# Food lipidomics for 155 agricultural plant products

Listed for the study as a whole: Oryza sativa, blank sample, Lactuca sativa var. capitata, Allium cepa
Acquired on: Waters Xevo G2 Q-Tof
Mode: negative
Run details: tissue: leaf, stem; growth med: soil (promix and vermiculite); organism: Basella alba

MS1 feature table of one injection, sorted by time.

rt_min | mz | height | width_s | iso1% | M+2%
8.17 | 871.617 | 2.6e2 | 3 | - | -
8.17 | 146.970 | 2.2e2 | 2 | - | -
8.17 | 697.486 | 6.0e2 | 2 | - | -
8.18 | 124.053 | 2.2e2 | 2 | - | -
8.18 | 694.445 | 3.9e2 | 3 | - | -
8.19 | 998.791 | 6.6e2 | 2 | - | -
8.19 | 987.757 | 4.7e2 | 3 | - | -
8.19 | 1120.922 | 2.6e2 | 2 | - | -
8.19 | 673.488 | 2.5e2 | 3 | - | -
8.20 | 142.879 | 3.5e2 | 4 | - | -
8.20 | 972.752 | 2.5e2 | 2 | - | -
8.20 | 1169.907 | 2.5e2 | 3 | - | -
8.20 | 970.741 | 2.4e2 | 2 | - | -
8.21 | 195.809 | 7.4e2 | 2 | - | -
8.21 | 989.761 | 3.1e2 | 2 | - | -
8.21 | 322.715 | 3.0e2 | 3 | - | -
8.21 | 146.878 | 2.2e2 | 1 | - | -
8.21 | 870.619 | 3.6e2 | 4 | - | -
8.21 | 1015.798 | 2.5e2 | 2 | - | -
8.21 | 999.825 | 2.5e2 | 2 | - | -
8.22 | 951.507 | 2.6e2 | 1 | - | -
8.22 | 199.807 | 2.5e2 | 3 | - | -
8.22 | 693.451 | 7.0e2 | 19 | - | -
8.22 | 124.049 | 2.8e2 | 2 | - | -
8.22 | 1119.892 | 2.6e2 | 5 | - | -
8.23 | 299.206 | 5.0e2 | 3 | - | -
8.23 | 137.033 | 2.3e2 | 3 | - | -
8.23 | 943.736 | 2.9e2 | 2 | - | -
8.23 | 135.045 | 2.1e2 | 1 | - | -
8.23 | 699.500 | 2.5e2 | 3 | - | -
8.24 | 937.529 | 6.3e2 | 2 | 47 | -
8.24 | 159.974 | 3.7e2 | 3 | - | -
8.24 | 106.041 | 3.1e2 | 1 | - | -
8.24 | 142.880 | 2.6e2 | 1 | - | -
8.24 | 322.720 | 4.1e2 | 1 | - | -
8.24 | 219.846 | 3.2e2 | 5 | - | -
8.24 | 972.764 | 2.9e2 | 2 | - | -
8.25 | 146.968 | 4.6e2 | 2 | - | -
8.25 | 694.457 | 3.1e2 | 3 | - | -
8.25 | 144.881 | 3.9e2 | 6 | - | -
8.25 | 219.842 | 3.7e2 | 2 | - | -
8.26 | 691.437 | 4.8e2 | 2 | - | -
8.26 | 672.470 | 5.0e2 | 3 | - | -
8.27 | 199.804 | 4.0e2 | 5 | - | -
8.27 | 485.279 | 2.6e2 | 2 | - | -
8.27 | 695.467 | 5.8e2 | 9 | - | -
8.27 | 136.049 | 5.2e2 | 1 | - | -
8.27 | 1120.912 | 3.4e2 | 2 | - | -
8.27 | 975.775 | 2.4e2 | 2 | - | -
8.27 | 729.427 | 2.4e2 | 2 | - | -
8.28 | 137.010 | 2.4e2 | 5 | - | -
8.28 | 1119.911 | 2.3e2 | 4 | - | -
8.28 | 997.805 | 3.8e2 | 3 | - | -
8.29 | 195.812 | 7.8e2 | 7 | - | -
8.29 | 324.711 | 3.1e2 | 2 | - | -
8.29 | 146.968 | 2.7e2 | 2 | - | -
8.30 | 485.285 | 2.9e2 | 1 | - | -
8.30 | 1146.923 | 2.7e2 | 3 | - | -
8.30 | 985.798 | 4.9e2 | 2 | - | -
8.30 | 121.038 | 3.0e2 | 2 | - | -
8.30 | 146.959 | 2.9e2 | 3 | - | -
8.31 | 219.847 | 2.6e2 | 3 | - | -
8.31 | 694.454 | 2.9e2 | 1 | - | -
8.32 | 697.477 | 2.7e2 | 3 | - | -
8.32 | 300.204 | 2.1e2 | 3 | - | -
8.32 | 123.054 | 2.6e2 | 4 | - | -
8.32 | 672.469 | 5.8e2 | 2 | - | -
8.32 | 695.463 | 5.6e2 | 2 | - | -
8.32 | 985.806 | 4.6e2 | 4 | - | -
8.32 | 101.937 | 4.0e2 | 3 | - | -
8.32 | 144.923 | 2.2e2 | 2 | - | -
8.33 | 973.772 | 3.2e2 | 3 | - | -
8.33 | 1145.902 | 4.9e2 | 1 | - | -
8.33 | 696.469 | 4.1e2 | 4 | - | -
8.33 | 998.808 | 3.6e2 | 2 | - | -
8.34 | 988.794 | 5.0e2 | 2 | - | -
8.34 | 952.523 | 3.2e2 | 3 | - | -
8.34 | 937.549 | 4.1e2 | 1 | 65 | 37
8.34 | 136.051 | 3.6e2 | 2 | - | -
8.34 | 984.805 | 3.5e2 | 4 | - | -
8.34 | 983.781 | 5.3e2 | 4 | - | -
8.34 | 101.931 | 4.0e2 | 3 | - | -
8.34 | 1147.926 | 2.1e2 | 3 | - | -
8.35 | 998.822 | 6.1e2 | 3 | - | -
8.35 | 997.810 | 6.0e2 | 3 | - | -
8.35 | 1014.833 | 3.3e2 | 2 | - | -
8.35 | 699.499 | 3.1e2 | 2 | - | -
8.35 | 134.032 | 2.4e2 | 2 | - | -
8.36 | 299.201 | 7.7e2 | 3 | - | -
8.36 | 870.630 | 2.7e2 | 1 | - | -
8.37 | 828.568 | 2.2e2 | 2 | - | -
8.37 | 243.892 | 2.1e2 | 2 | - | -
8.37 | 221.841 | 3.6e2 | 2 | - | -
8.37 | 219.848 | 3.4e2 | 1 | - | -
8.37 | 694.459 | 2.4e2 | 3 | - | -
8.37 | 199.802 | 2.8e2 | 2 | - | -
8.38 | 195.811 | 7.0e2 | 2 | - | -
8.38 | 697.482 | 3.7e2 | 5 | - | -
8.38 | 951.504 | 3.4e2 | 1 | - | -
8.38 | 107.024 | 2.3e2 | 3 | - | -
8.39 | 987.800 | 2.2e2 | 1 | - | -
8.40 | 998.803 | 2.3e2 | 1 | - | -
8.40 | 732.445 | 2.3e2 | 4 | - | -
8.40 | 120.057 | 2.3e2 | 1 | - | -
8.40 | 101.934 | 2.1e2 | 3 | - | -
8.41 | 219.846 | 3.8e2 | 4 | - | -
8.41 | 754.428 | 3.0e2 | 4 | - | -
8.41 | 1028.812 | 4.2e2 | 7 | - | -
8.42 | 109.038 | 6.0e2 | 3 | - | -
8.42 | 1002.823 | 4.0e2 | 1 | - | -
8.42 | 121.041 | 2.2e2 | 3 | - | -
8.43 | 1000.820 | 6.8e2 | 1 | - | -
8.43 | 695.468 | 4.3e2 | 2 | 59 | -
8.43 | 322.717 | 3.2e2 | 2 | - | -
8.43 | 299.200 | 6.6e2 | 5 | - | -
8.43 | 732.440 | 3.8e2 | 2 | - | -
8.44 | 146.966 | 3.5e2 | 2 | - | -
8.44 | 670.460 | 5.9e2 | 7 | - | -
8.44 | 144.883 | 4.0e2 | 5 | - | -
8.44 | 1172.952 | 3.3e2 | 2 | - | -
8.44 | 1003.798 | 3.2e2 | 2 | - | -
8.44 | 221.844 | 2.6e2 | 2 | - | -
8.44 | 756.455 | 2.3e2 | 1 | - | -
8.45 | 320.717 | 2.5e2 | 2 | - | -
8.45 | 938.538 | 6.5e2 | 2 | - | -
8.45 | 1001.806 | 6.4e2 | 3 | - | -
8.46 | 937.531 | 5.9e2 | 3 | - | -
8.46 | 180.842 | 7.2e2 | 4 | - | -
8.46 | 694.457 | 4.0e2 | 3 | - | -
8.47 | 939.541 | 3.3e2 | 3 | - | -
8.47 | 696.462 | 2.9e2 | 3 | - | -
8.47 | 136.050 | 2.3e2 | 3 | - | -
8.47 | 699.488 | 2.1e2 | 5 | - | -
8.47 | 1013.836 | 2.8e2 | 2 | - | -
8.47 | 257.821 | 2.6e2 | 2 | - | -
8.47 | 231.931 | 2.5e2 | 1 | - | -
8.47 | 696.476 | 2.4e2 | 5 | - | -
8.47 | 255.820 | 2.1e2 | 1 | - | -
8.47 | 754.432 | 3.3e2 | 2 | - | -
8.48 | 106.042 | 3.6e2 | 2 | - | -
8.48 | 1017.809 | 3.1e2 | 3 | - | -
8.48 | 697.481 | 2.7e2 | 1 | - | -
8.48 | 1016.812 | 2.7e2 | 5 | - | -
8.49 | 144.880 | 5.9e2 | 1 | - | -
8.49 | 1002.828 | 2.2e2 | 3 | - | -
8.50 | 938.556 | 3.1e2 | 2 | 64 | -
8.50 | 324.709 | 2.7e2 | 1 | - | -
8.50 | 243.904 | 2.2e2 | 2 | - | -
8.50 | 937.536 | 5.0e2 | 2 | - | -
8.50 | 187.946 | 3.4e2 | 2 | - | -
8.51 | 195.812 | 6.8e2 | 2 | - | -
8.51 | 144.884 | 3.0e2 | 2 | - | -
8.51 | 219.844 | 3.2e2 | 2 | - | -
8.52 | 692.440 | 2.8e2 | 5 | - | -
8.52 | 101.935 | 3.5e2 | 2 | - | -
8.52 | 257.819 | 3.4e2 | 3 | - | -
8.53 | 159.977 | 3.1e2 | 4 | - | -
8.53 | 199.805 | 5.4e2 | 3 | - | -
8.53 | 134.034 | 2.9e2 | 1 | - | -
8.53 | 989.778 | 2.6e2 | 2 | - | -
8.54 | 695.470 | 5.3e2 | 2 | - | -
8.54 | 938.547 | 6.9e2 | 2 | - | -
8.54 | 1026.831 | 4.2e2 | 2 | - | -
8.54 | 756.447 | 3.7e2 | 2 | - | -
8.54 | 951.519 | 2.9e2 | 3 | - | -
8.54 | 673.468 | 2.9e2 | 2 | - | -
8.55 | 672.476 | 4.4e2 | 4 | - | -
8.55 | 144.882 | 3.4e2 | 2 | - | -
8.55 | 754.428 | 2.4e2 | 2 | - | -
8.55 | 670.463 | 6.1e2 | 3 | - | -
8.55 | 1016.822 | 4.1e2 | 2 | - | -
8.56 | 221.843 | 3.5e2 | 3 | - | -
8.56 | 322.717 | 2.8e2 | 4 | - | -
8.56 | 107.024 | 2.4e2 | 2 | - | -
8.56 | 1011.847 | 2.1e2 | 2 | - | -
8.57 | 734.462 | 2.7e2 | 2 | - | -
8.57 | 1027.864 | 2.4e2 | 3 | - | -
8.58 | 199.807 | 4.9e2 | 2 | - | -
8.58 | 216.879 | 2.7e2 | 2 | - | -
8.58 | 758.470 | 2.3e2 | 3 | - | -
8.58 | 320.715 | 4.6e2 | 3 | - | -
8.58 | 136.053 | 3.7e2 | 1 | - | -
8.60 | 754.436 | 3.2e2 | 4 | - | -
8.60 | 144.881 | 6.6e2 | 2 | - | -
8.60 | 221.844 | 2.9e2 | 1 | - | -
8.60 | 322.712 | 2.8e2 | 2 | - | -
8.60 | 148.052 | 2.1e2 | 3 | - | -
8.61 | 136.049 | 2.6e2 | 2 | - | -
8.62 | 257.823 | 3.4e2 | 2 | - | -
8.62 | 142.884 | 3.1e2 | 5 | - | -
8.62 | 180.841 | 7.5e2 | 5 | - | -
8.63 | 734.468 | 2.3e2 | 4 | - | -
8.63 | 320.713 | 2.3e2 | 2 | - | -
8.63 | 870.627 | 2.3e2 | 2 | - | -
8.63 | 322.718 | 2.2e2 | 5 | - | -
8.64 | 693.444 | 4.9e2 | 2 | - | -
8.65 | 146.965 | 4.1e2 | 4 | - | -
8.66 | 1025.843 | 5.0e2 | 3 | - | -
8.66 | 148.050 | 3.2e2 | 2 | - | -
8.66 | 320.717 | 2.4e2 | 5 | - | -
8.66 | 133.039 | 2.3e2 | 2 | - | -
8.67 | 754.429 | 2.3e2 | 2 | - | -
8.67 | 121.032 | 2.2e2 | 3 | - | -
8.68 | 693.454 | 6.9e2 | 3 | 61 | -
8.68 | 221.839 | 2.9e2 | 1 | - | -
8.68 | 144.883 | 4.3e2 | 4 | - | -
8.68 | 134.039 | 3.1e2 | 1 | - | -
8.68 | 870.613 | 2.3e2 | 2 | - | -
8.69 | 937.526 | 3.0e2 | 1 | - | -
8.69 | 144.925 | 2.1e2 | 2 | - | -
8.69 | 199.804 | 6.5e2 | 3 | - | -
8.69 | 732.448 | 3.4e2 | 4 | - | -
8.69 | 432.619 | 2.1e2 | 2 | - | -
8.70 | 939.525 | 4.6e2 | 1 | - | -
8.70 | 142.880 | 2.8e2 | 4 | - | -
8.70 | 137.007 | 2.6e2 | 2 | - | -
8.70 | 134.036 | 3.8e2 | 2 | - | -
8.70 | 174.956 | 2.9e2 | 1 | - | -
8.71 | 756.435 | 4.4e2 | 4 | - | -
8.71 | 672.460 | 5.9e2 | 3 | - | -
8.72 | 937.539 | 4.1e2 | 2 | - | -
8.72 | 696.485 | 3.4e2 | 3 | - | -
8.72 | 697.489 | 3.3e2 | 3 | - | -
8.72 | 732.439 | 2.7e2 | 3 | - | -
8.72 | 148.052 | 2.4e2 | 2 | - | -
8.72 | 219.849 | 4.2e2 | 3 | - | -
8.72 | 951.496 | 2.1e2 | 2 | - | -
8.73 | 116.929 | 2.2e2 | 3 | - | -
8.74 | 1173.944 | 3.5e2 | 1 | - | -
8.74 | 136.046 | 2.5e2 | 2 | - | -
8.74 | 137.031 | 2.1e2 | 2 | - | -
8.75 | 732.450 | 3.4e2 | 3 | - | -
8.75 | 106.043 | 2.7e2 | 2 | - | -
8.75 | 692.432 | 2.1e2 | 2 | - | -
8.75 | 693.456 | 6.5e2 | 1 | 45 | -
8.75 | 142.884 | 3.0e2 | 4 | - | -
8.75 | 255.825 | 2.4e2 | 2 | - | -
8.75 | 144.881 | 4.3e2 | 3 | - | -
8.76 | 691.443 | 3.7e2 | 3 | - | -
8.77 | 699.487 | 2.7e2 | 3 | - | -
8.77 | 673.476 | 2.2e2 | 4 | - | -
8.77 | 694.451 | 5.2e2 | 1 | - | -
8.77 | 219.845 | 3.7e2 | 2 | - | -
8.78 | 146.964 | 5.8e2 | 2 | - | -
8.78 | 288.752 | 2.7e2 | 2 | - | -
8.78 | 756.445 | 3.3e2 | 7 | - | -
8.78 | 255.821 | 2.9e2 | 2 | - | -
8.78 | 758.457 | 2.8e2 | 2 | - | -
8.78 | 107.026 | 2.3e2 | 2 | - | -
8.79 | 139.048 | 2.9e2 | 2 | - | -
8.79 | 938.532 | 2.1e2 | 2 | - | -
8.79 | 1025.850 | 2.9e2 | 2 | - | -
8.79 | 696.485 | 2.3e2 | 2 | - | -
8.80 | 199.807 | 3.8e2 | 2 | - | -
8.80 | 1041.879 | 2.3e2 | 2 | - | -
8.80 | 938.532 | 2.1e2 | 2 | - | -
8.80 | 123.054 | 2.7e2 | 2 | - | -
8.80 | 1026.868 | 2.5e2 | 2 | - | -
8.80 | 754.447 | 3.4e2 | 2 | - | -
8.81 | 1011.821 | 5.1e2 | 3 | - | -
8.81 | 322.716 | 3.3e2 | 6 | - | -
8.81 | 937.538 | 3.0e2 | 5 | - | -
8.81 | 870.619 | 2.4e2 | 2 | - | -
8.82 | 1025.836 | 5.4e2 | 2 | - | -
8.82 | 485.287 | 2.4e2 | 2 | - | -
8.82 | 344.184 | 2.2e2 | 3 | - | -
8.82 | 137.038 | 2.1e2 | 2 | - | -
8.82 | 692.435 | 4.4e2 | 2 | - | -
8.82 | 699.498 | 2.2e2 | 3 | - | -
8.83 | 694.451 | 2.7e2 | 2 | - | -
8.83 | 299.204 | 5.2e2 | 3 | - | -
8.83 | 1013.839 | 3.0e2 | 3 | - | -
8.83 | 221.843 | 2.6e2 | 3 | - | -
8.83 | 182.839 | 2.3e2 | 2 | - | -
8.83 | 946.777 | 3.8e2 | 3 | - | -
8.83 | 142.880 | 3.4e2 | 3 | - | -
8.83 | 952.518 | 2.3e2 | 3 | - | -
8.84 | 696.463 | 2.7e2 | 3 | - | -
8.84 | 136.052 | 3.4e2 | 2 | - | -
8.84 | 121.039 | 2.2e2 | 3 | - | -
8.85 | 693.449 | 7.7e2 | 6 | - | -
8.85 | 691.436 | 4.9e2 | 2 | - | -
8.85 | 938.528 | 2.1e2 | 2 | - | -
8.85 | 199.806 | 4.9e2 | 7 | - | -
8.85 | 694.441 | 3.6e2 | 2 | - | -
8.85 | 243.903 | 3.1e2 | 2 | - | -
8.85 | 755.441 | 3.0e2 | 2 | - | -
8.85 | 173.116 | 2.4e2 | 3 | - | -
8.86 | 159.895 | 2.2e2 | 2 | - | -
8.86 | 180.842 | 6.6e2 | 2 | - | -
8.86 | 1012.831 | 4.8e2 | 3 | - | -
8.86 | 670.453 | 4.7e2 | 4 | - | -
8.86 | 107.025 | 2.4e2 | 2 | - | -
8.87 | 219.847 | 4.2e2 | 4 | - | -
8.87 | 148.046 | 3.1e2 | 2 | - | -
8.87 | 1040.868 | 6.0e2 | 1 | - | -
8.87 | 673.473 | 3.1e2 | 2 | - | -
8.88 | 195.812 | 6.2e2 | 6 | - | -
8.89 | 1040.851 | 3.0e2 | 2 | - | -
8.89 | 142.878 | 2.9e2 | 1 | - | -
8.89 | 695.469 | 7.0e2 | 6 | 50 | -
8.89 | 697.481 | 5.0e2 | 2 | 34 | -
8.89 | 694.450 | 2.4e2 | 2 | - | -
8.90 | 231.939 | 2.2e2 | 2 | - | -
8.90 | 146.967 | 2.8e2 | 3 | - | -
8.90 | 119.029 | 2.6e2 | 2 | - | -
8.90 | 106.040 | 2.4e2 | 3 | - | -
8.91 | 144.884 | 3.1e2 | 3 | - | -
8.91 | 136.049 | 3.2e2 | 2 | - | -
8.92 | 937.546 | 3.0e2 | 2 | - | -
8.92 | 142.882 | 2.4e2 | 3 | - | -
8.92 | 691.438 | 4.1e2 | 6 | - | -
8.93 | 1039.854 | 5.0e2 | 3 | 56 | -
8.93 | 672.475 | 4.6e2 | 3 | - | -
8.93 | 732.447 | 3.5e2 | 3 | - | -
8.94 | 1028.844 | 5.1e2 | 2 | - | -
8.94 | 734.451 | 3.2e2 | 2 | - | -
8.94 | 756.471 | 2.1e2 | 1 | - | -
8.95 | 1027.854 | 7.2e2 | 4 | - | -
8.95 | 694.449 | 2.6e2 | 2 | - | -
8.95 | 937.526 | 2.3e2 | 3 | - | -
8.95 | 146.967 | 3.7e2 | 4 | - | -
8.96 | 123.057 | 2.2e2 | 3 | - | -
8.96 | 1028.864 | 4.8e2 | 3 | - | -
8.96 | 127.052 | 2.4e2 | 3 | - | -
8.96 | 697.478 | 2.9e2 | 2 | - | -
8.97 | 322.716 | 3.5e2 | 2 | - | -
8.97 | 164.836 | 3.2e2 | 2 | - | -
8.97 | 699.492 | 3.1e2 | 2 | - | -
8.98 | 299.200 | 7.7e2 | 4 | - | -
8.98 | 1040.864 | 3.7e2 | 3 | - | -
8.98 | 1029.832 | 3.3e2 | 2 | - | -
8.98 | 255.821 | 3.1e2 | 3 | - | -
8.98 | 195.810 | 6.4e2 | 2 | - | -
8.98 | 937.541 | 3.2e2 | 3 | - | -
8.99 | 219.843 | 3.6e2 | 4 | - | -
8.99 | 221.842 | 3.0e2 | 4 | - | -
8.99 | 729.426 | 2.9e2 | 1 | - | -
8.99 | 146.965 | 3.6e2 | 4 | - | -
8.99 | 159.975 | 2.3e2 | 1 | - | -
9.00 | 142.885 | 6.9e2 | 2 | - | -
9.01 | 199.805 | 4.2e2 | 8 | - | -
9.01 | 320.719 | 3.1e2 | 2 | - | -
9.01 | 754.426 | 2.6e2 | 3 | - | -
9.02 | 219.848 | 6.8e2 | 2 | - | -
9.02 | 756.441 | 2.1e2 | 2 | - | -
9.02 | 670.457 | 5.5e2 | 3 | - | -
9.02 | 113.002 | 2.3e2 | 2 | - | -
9.02 | 180.843 | 7.5e2 | 4 | - | -
9.02 | 734.466 | 2.9e2 | 2 | - | -
9.03 | 693.452 | 5.8e2 | 6 | - | -
9.03 | 672.476 | 4.2e2 | 2 | - | -
9.03 | 221.846 | 3.0e2 | 6 | - | -
9.03 | 692.442 | 2.6e2 | 2 | - | -
9.05 | 699.510 | 2.5e2 | 2 | - | -
9.05 | 672.464 | 2.8e2 | 1 | - | -
9.05 | 299.203 | 5.4e2 | 5 | - | -
9.05 | 485.289 | 2.1e2 | 2 | - | -
9.06 | 109.040 | 7.0e2 | 3 | - | -
9.06 | 673.492 | 2.2e2 | 3 | - | -
9.06 | 1053.868 | 4.4e2 | 3 | 85 | -
9.06 | 732.457 | 2.6e2 | 2 | - | -
9.07 | 322.715 | 5.2e2 | 1 | - | -
9.07 | 106.039 | 2.2e2 | 1 | - | -
9.08 | 672.477 | 4.0e2 | 2 | - | -
9.08 | 733.474 | 2.8e2 | 2 | - | -
9.08 | 219.853 | 2.8e2 | 3 | - | -
9.09 | 197.810 | 5.8e2 | 2 | - | -
9.09 | 123.051 | 3.2e2 | 3 | - | -
9.09 | 693.443 | 6.3e2 | 3 | 63 | -
9.09 | 1054.882 | 3.1e2 | 6 | - | -
9.09 | 200.858 | 2.7e2 | 2 | - | -
9.10 | 691.443 | 3.9e2 | 4 | - | -
9.10 | 187.945 | 2.2e2 | 2 | - | -
9.10 | 938.533 | 4.5e2 | 1 | - | -
9.13 | 756.455 | 4.1e2 | 1 | - | -
9.13 | 672.466 | 2.8e2 | 2 | - | -
9.13 | 134.035 | 3.0e2 | 1 | - | -
9.13 | 146.966 | 2.9e2 | 5 | - | -
9.13 | 159.974 | 2.4e2 | 2 | - | -
9.13 | 754.434 | 3.3e2 | 2 | - | -
9.14 | 697.471 | 5.5e2 | 2 | - | -
9.14 | 142.882 | 4.9e2 | 1 | - | -
9.14 | 691.448 | 3.8e2 | 4 | - | -
9.14 | 199.809 | 3.2e2 | 7 | - | -
9.14 | 951.528 | 2.5e2 | 2 | - | -
9.14 | 243.900 | 2.5e2 | 2 | - | -
9.14 | 734.453 | 2.3e2 | 2 | - | -
9.15 | 692.448 | 3.4e2 | 2 | - | -
9.15 | 144.881 | 3.2e2 | 7 | - | -
9.15 | 101.937 | 3.0e2 | 2 | - | -
9.15 | 695.470 | 5.8e2 | 3 | - | -
9.15 | 756.444 | 4.3e2 | 1 | - | -
9.15 | 219.851 | 2.6e2 | 2 | - | -
9.15 | 938.542 | 2.1e2 | 2 | - | -
9.16 | 670.459 | 5.6e2 | 5 | - | -
9.17 | 734.476 | 2.9e2 | 1 | - | -
9.17 | 142.887 | 2.4e2 | 2 | - | -
9.17 | 322.714 | 2.9e2 | 1 | - | -
9.17 | 148.054 | 2.5e2 | 2 | - | -
